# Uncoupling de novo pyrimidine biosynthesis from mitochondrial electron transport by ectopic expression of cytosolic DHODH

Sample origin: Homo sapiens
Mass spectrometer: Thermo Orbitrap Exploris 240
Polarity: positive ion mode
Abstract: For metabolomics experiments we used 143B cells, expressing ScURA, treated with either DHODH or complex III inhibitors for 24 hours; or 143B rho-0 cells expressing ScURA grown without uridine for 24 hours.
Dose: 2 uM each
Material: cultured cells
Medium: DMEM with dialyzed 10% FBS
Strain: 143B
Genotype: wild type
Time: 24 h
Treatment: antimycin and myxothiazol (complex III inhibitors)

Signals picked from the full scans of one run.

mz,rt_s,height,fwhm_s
234.077,471,1.9e5,15
177.033,471,1.9e5,30
226.180,471,1.7e5,12
162.022,471,1.3e5,10
162.076,471,1.2e5,6
519.179,472,8.2e5,15
893.599,472,5.3e5,7
172.060,472,4.9e5,7
105.074,472,2.4e5,15
88.039,472,2.4e5,4
195.088,472,2.0e5,16
308.075,472,1.8e5,28
131.070,472,1.4e5,23
638.160,472,1.3e5,4
166.086,472,1.1e5,6
118.086,473,7.5e5,14
148.056,473,7.1e5,4
361.183,473,5.5e5,11
148.057,473,5.2e5,5
842.201,473,3.3e5,7
777.418,473,3.1e5,6
339.108,473,1.3e5,7
523.147,474,6.0e5,7
309.129,474,1.4e5,5
238.045,475,3.6e5,6
514.143,475,3.5e5,13
545.129,475,2.4e5,5
431.119,475,2.1e5,5
245.007,475,1.6e5,5
706.213,475,1.6e5,6
198.052,476,6.6e5,11
131.034,476,2.4e5,11
421.111,477,5.0e5,7
893.753,477,4.9e5,12
184.064,478,1.2e6,17
88.039,478,6.8e5,7
893.677,478,5.7e5,9
80.974,478,1.5e5,8
60.044,479,7.0e5,14
98.984,479,6.2e5,6
353.108,479,5.2e5,9
351.033,479,2.8e5,6
387.046,479,1.7e5,9
91.785,479,6.1e5,8
339.108,479,4.4e5,8
737.047,479,4.3e5,10
297.588,479,3.9e5,8
367.113,479,3.3e5,8
304.187,479,2.8e5,11
113.107,479,2.2e5,8
204.087,479,2.0e5,8
604.178,479,1.6e5,6
367.151,480,1.2e6,12
71.073,480,1.8e5,12
63.092,480,1.8e5,10
534.100,480,1.5e5,7
86.096,481,1.2e6,12
308.097,481,2.5e5,8
696.205,481,2.5e5,24
60.081,481,2.0e5,14
60.081,481,2.0e5,14
183.815,481,1.9e5,7
91.785,482,6.9e5,6
737.381,482,3.5e5,16
378.124,482,1.9e5,6
368.137,483,1.2e6,10
377.151,483,7.7e5,10
572.188,483,5.9e5,6
561.196,483,4.2e5,7
480.654,483,3.2e5,7
733.271,483,2.7e5,6
61.134,483,2.4e5,6
578.227,484,1.1e6,7
226.927,484,4.9e5,10
222.029,484,4.6e5,15
736.713,484,4.5e5,17
308.085,484,2.5e5,6
560.217,484,2.5e5,5
592.162,484,1.8e5,6
80.974,484,1.5e5,6
777.495,485,1.0e6,6
842.286,485,1.0e6,17
759.164,485,5.5e5,5
477.646,485,2.7e5,5
184.057,486,6.0e5,10
835.616,486,3.0e5,6
861.210,487,6.0e5,7
134.045,487,6.0e5,6
841.450,487,5.6e5,15
721.888,487,4.8e5,8
860.977,487,4.0e5,6
146.081,487,2.7e5,63
836.864,487,2.2e5,3
99.055,487,1.2e5,35
776.955,488,1.2e6,7
104.107,488,9.4e5,6
381.151,488,9.1e5,7
582.211,488,7.3e5,7
893.676,488,5.5e5,5
721.816,488,4.4e5,4
893.445,488,3.9e5,6
834.367,488,3.9e5,4
378.069,488,1.0e5,6
839.367,488,1.0e5,6
829.986,489,3.2e5,6
829.843,489,2.3e5,7
219.097,489,1.8e5,7
507.112,489,1.3e5,7
283.122,489,1.1e5,32
252.144,489,1.1e5,30
351.199,490,7.7e5,6
776.801,490,4.4e5,7
330.073,490,3.5e5,11
893.523,490,3.5e5,9
246.156,490,2.9e5,17
214.059,490,2.4e5,6
834.448,490,2.2e5,7
345.106,490,2.0e5,10
327.008,490,1.8e5,44
113.107,490,1.6e5,48
194.102,490,1.1e5,12
97.991,490,1.0e5,29
177.100,491,5.3e5,9
70.065,491,4.9e5,9
548.172,491,4.3e5,9
387.191,491,4.1e5,8
116.071,491,4.0e5,16
176.108,491,3.2e5,7
176.099,491,3.1e5,10
176.109,491,3.0e5,4
813.136,491,2.8e5,4
114.055,491,2.8e5,10
160.073,491,1.7e5,9
823.947,491,1.4e5,8
839.200,491,1.4e5,7
841.366,491,1.4e5,10
792.158,491,1.3e5,9
519.179,491,1.3e5,14
93.560,491,1.3e5,19
402.144,491,1.2e5,11
158.165,491,9.8e4,22
113.071,492,1.2e6,8
115.087,492,7.9e5,8
428.179,492,4.8e5,19
721.745,492,4.3e5,4
829.772,492,3.5e5,6
829.701,492,2.6e5,9
893.291,492,2.6e5,6
777.650,492,2.5e5,8
837.949,492,2.3e5,7
540.201,492,1.8e5,7
179.091,492,1.3e5,187
141.066,492,1.2e5,7
250.093,492,4.6e5,14
783.185,492,2.1e5,8
843.118,492,1.8e5,7
845.375,492,1.7e5,6
834.062,492,1.5e5,12
149.081,492,1.1e5,23
272.258,492,1.0e5,75
348.070,492,9.5e4,8
791.155,493,5.9e5,11
518.219,493,4.6e5,9
485.130,493,3.1e5,15
860.823,493,1.4e5,5
416.112,493,1.3e5,7
188.997,493,1.1e5,9
133.061,493,1.0e5,13
163.133,493,1.0e5,366
275.053,493,9.9e4,6
186.078,494,8.7e5,8
298.097,494,4.5e5,15
755.142,494,3.0e5,12
324.046,494,1.6e5,11
163.054,494,1.0e5,5
166.107,494,1.0e5,361
129.066,494,8.4e4,6
741.127,495,2.7e5,11
861.364,495,2.5e5,7
187.001,495,2.2e5,15
870.181,495,1.9e5,18
172.116,495,1.9e5,47
336.140,495,1.6e5,11
246.079,495,1.3e5,14
838.365,495,1.3e5,6
893.831,495,1.3e5,14
354.123,495,8.9e4,7
150.065,495,7.5e4,7
230.991,496,2.8e5,12
306.075,496,1.0e5,16
399.162,496,9.2e4,7
123.040,496,8.6e4,22
491.180,497,3.3e5,13
838.199,497,2.4e5,21
777.727,497,2.1e5,27
837.197,497,1.8e5,8
212.043,497,1.5e5,6
232.986,497,1.1e5,12
249.108,497,9.7e4,11
776.878,498,5.8e5,16
893.599,498,1.6e5,6
93.523,498,1.2e5,33
829.485,498,1.1e5,7
355.012,499,9.7e5,9
359.007,499,3.4e5,10
90.091,499,3.1e5,20
842.452,499,2.5e5,7
116.034,499,1.8e5,12
196.080,499,1.2e5,28
837.028,499,1.2e5,6
778.420,499,1.2e5,9
299.258,499,9.7e4,361
178.123,499,9.7e4,56
254.160,499,9.5e4,360
829.629,499,9.3e4,6
489.193,500,5.5e5,11
234.077,500,3.4e5,20
840.699,500,1.9e5,6
840.533,500,1.9e5,17
285.119,500,1.7e5,16
489.115,500,1.5e5,10
213.094,500,1.4e5,16
105.074,500,1.3e5,26
576.193,500,1.3e5,14
212.089,500,1.3e5,6
778.341,500,1.2e5,6
310.113,500,1.1e5,6
650.208,500,1.1e5,16
449.170,500,1.0e5,11
86.354,500,7.6e4,8
813.230,501,1.6e5,7
492.182,501,1.1e5,8
839.279,501,9.4e4,10
707.222,502,9.7e5,9
776.800,502,2.8e5,5
829.772,502,1.6e5,15
893.754,502,1.3e5,5
111.092,502,1.0e5,81
843.784,502,9.8e4,10
299.121,502,7.7e4,5
163.060,503,8.8e5,17
446.187,503,5.8e5,14
381.079,503,4.3e5,13
842.537,503,2.9e5,11
840.450,503,2.8e5,19
342.140,503,1.5e5,16
892.375,503,1.2e5,13
838.618,503,9.0e4,7
232.101,503,8.7e4,7
853.792,503,8.4e4,6
93.569,503,7.5e4,20
190.107,504,1.1e6,33
448.166,504,4.2e5,16
247.227,504,2.0e5,372
127.039,504,1.7e5,18
829.914,504,1.4e5,10
213.094,504,1.3e5,5
212.100,504,1.2e5,21
156.991,504,9.7e4,25
237.196,504,7.5e4,38
842.370,505,4.7e5,17
145.050,505,4.6e5,14
173.021,505,4.4e5,8
85.028,505,2.3e5,18
893.369,505,1.9e5,15
115.123,505,1.5e5,48
100.039,505,1.4e5,360
780.104,505,9.3e4,7
777.341,505,1.2e6,31
841.534,505,1.2e6,37
276.119,505,1.2e6,11
231.098,505,8.2e5,10
241.031,505,3.8e5,16
122.071,505,3.6e5,19
339.264,505,2.7e5,17
462.182,505,1.8e5,10
214.099,505,1.5e5,29
97.028,505,1.5e5,13
843.036,505,1.4e5,11
93.550,505,1.4e5,30
279.686,505,1.3e5,23
837.113,505,1.3e5,29
418.156,505,1.2e5,15
225.196,505,1.1e5,26
285.200,505,8.4e4,15
396.332,505,8.2e4,155
777.573,506,5.4e5,9
861.056,506,1.3e5,12
843.618,506,1.3e5,8
104.105,506,1.1e5,12
163.054,506,8.4e4,19
776.109,506,8.0e4,13
67.566,507,6.2e5,7
652.053,507,2.0e5,20
653.147,507,1.7e5,16
266.109,507,1.5e5,17
257.153,507,1.3e5,21
843.701,507,1.1e5,16
350.290,507,8.8e4,359
777.418,508,9.9e5,34
86.060,508,2.5e5,34
841.367,508,2.2e5,10
776.447,508,2.0e5,12
306.181,508,1.8e5,32
144.048,508,1.7e5,13
212.088,508,1.5e5,24
572.068,508,1.2e5,11
415.175,508,1.2e5,6
821.270,508,1.1e5,7
400.244,508,9.7e4,21
213.094,508,9.4e4,7
284.053,509,6.4e5,13
284.197,509,5.0e5,18
302.064,509,3.6e5,16
226.180,509,1.7e5,41
93.532,509,1.6e5,33
93.541,509,1.5e5,40
546.203,509,1.3e5,22
884.221,509,9.4e4,7
239.139,510,1.1e6,40
837.030,510,1.6e5,7
212.102,510,1.3e5,22
212.090,510,1.3e5,12
67.677,510,1.2e5,13
297.242,510,7.8e4,168
405.010,511,6.5e5,13
422.036,511,6.4e5,14
838.116,511,2.0e5,9
835.447,511,1.1e5,17
840.701,511,9.4e4,17
721.746,512,1.7e5,13
332.186,512,7.7e4,29
706.066,513,1.2e6,8
138.055,513,1.2e6,11
168.065,513,8.8e5,11
615.155,513,5.1e5,11
144.066,513,5.0e5,11
212.043,513,3.4e5,9
187.071,513,2.1e5,10
843.120,513,1.4e5,6
775.954,513,1.3e5,7
728.049,513,1.2e5,5
426.992,513,1.1e5,19
646.045,513,1.0e5,10
837.949,513,1.0e5,15
834.448,513,1.0e5,18
817.038,513,9.7e4,8
824.024,513,9.7e4,8
213.095,513,9.0e4,6
784.053,513,8.8e4,12
260.053,514,4.0e5,10
324.059,514,2.8e5,11
262.103,514,2.5e5,17
126.055,514,1.8e5,12
850.200,514,1.7e5,22
450.019,514,1.5e5,10
100.112,514,1.3e5,41
775.800,514,1.2e5,13
191.066,514,1.2e5,8
292.103,514,1.1e5,9
776.725,514,1.1e5,7
784.569,514,1.0e5,11
836.033,514,8.6e4,15
228.196,514,8.0e4,35
843.285,515,1.2e5,19
96.044,515,1.2e5,12
721.960,515,9.3e4,4
849.949,516,2.5e5,7
850.033,516,2.4e5,15
171.005,516,1.7e5,7
299.121,516,1.1e5,8
192.987,516,1.1e5,7
262.151,516,1.0e5,11
98.060,516,9.7e4,21
850.367,516,9.5e4,19
259.129,516,9.4e4,7
390.905,516,8.8e4,7
488.882,516,8.0e4,6
849.783,517,1.6e5,6
274.092,517,1.4e5,12
730.011,517,1.3e5,7
60.044,517,7.7e4,18
142.948,518,8.1e4,20
849.866,519,2.2e5,7
240.144,519,9.2e4,10
235.092,519,2.1e5,10
849.699,519,1.6e5,4
514.837,519,1.5e5,18
438.843,520,9.6e5,35
336.894,520,7.3e5,35
556.794,520,1.4e5,28
204.134,520,1.4e5,10
573.820,521,1.2e5,25
476.827,521,8.9e4,24
823.595,522,1.7e5,28
459.903,522,9.2e4,9
618.324,523,5.1e5,36
142.026,523,2.7e5,10
658.742,523,1.2e5,25
232.140,523,1.2e5,10
